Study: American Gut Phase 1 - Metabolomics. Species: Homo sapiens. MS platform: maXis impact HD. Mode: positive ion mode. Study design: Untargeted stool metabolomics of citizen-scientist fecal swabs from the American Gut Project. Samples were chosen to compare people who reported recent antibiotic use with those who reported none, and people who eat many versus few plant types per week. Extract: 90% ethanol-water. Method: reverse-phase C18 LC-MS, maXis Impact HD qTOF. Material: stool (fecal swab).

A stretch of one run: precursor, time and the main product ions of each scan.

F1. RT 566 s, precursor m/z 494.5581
strong (>30%): 494.5645
medium (5-30%): 98.9844 242.2832
weak (<5%): 116.9973 169.1976 177.0977 199.1072 435.3637 453.3355 457.3416

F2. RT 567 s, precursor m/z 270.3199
strong (>30%): 85.1003 148.0903 149.0978 154.1221 218.8741

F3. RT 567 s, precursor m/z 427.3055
strong (>30%): 427.3012
medium (5-30%): 83.0767 408.3781 422.0726 425.2916
weak (<5%): 115.0751 166.0900 177.0910 205.1267 323.2480

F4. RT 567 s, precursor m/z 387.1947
strong (>30%): 385.2611 387.1963
medium (5-30%): 117.0917 147.1201 267.2684 283.1632 326.8139 341.3618 385.2937 385.3494

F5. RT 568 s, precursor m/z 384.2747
strong (>30%): 163.1012 338.3334 339.3481 382.2405 382.4424
medium (5-30%): 76.0385 103.0729 203.1287 283.1521 325.1863

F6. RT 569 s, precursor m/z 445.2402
strong (>30%): 443.3346 445.2452
medium (5-30%): 110.0349 132.0995 165.0962 183.0583 267.0004 353.2188 399.2378 443.2956

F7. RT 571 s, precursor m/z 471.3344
strong (>30%): 471.3292
medium (5-30%): 150.9228 183.9572 196.1169 209.1075 310.6629 335.1699 423.2990 468.5310 469.3124

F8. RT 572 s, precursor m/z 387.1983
strong (>30%): 387.1983
medium (5-30%): 83.0879 167.0520 174.9915 205.2022 339.3388 341.1938 385.2548 385.3307
weak (<5%): 351.1653

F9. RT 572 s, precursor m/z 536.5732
strong (>30%): 282.2794 536.5806
medium (5-30%): 123.1143 281.3014 283.2843 285.2993 287.2077 299.3057 421.2420 519.5198

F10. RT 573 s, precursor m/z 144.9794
strong (>30%): 121.9651
medium (5-30%): 131.9619 144.9819

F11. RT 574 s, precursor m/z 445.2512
strong (>30%): 443.2934 443.3310
medium (5-30%): 177.1650 271.2344 271.9675 351.2133 363.2742 399.2374 429.0963 443.1450

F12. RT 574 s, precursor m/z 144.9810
strong (>30%): 121.9653
medium (5-30%): 131.9642 144.9826
weak (<5%): 129.0256
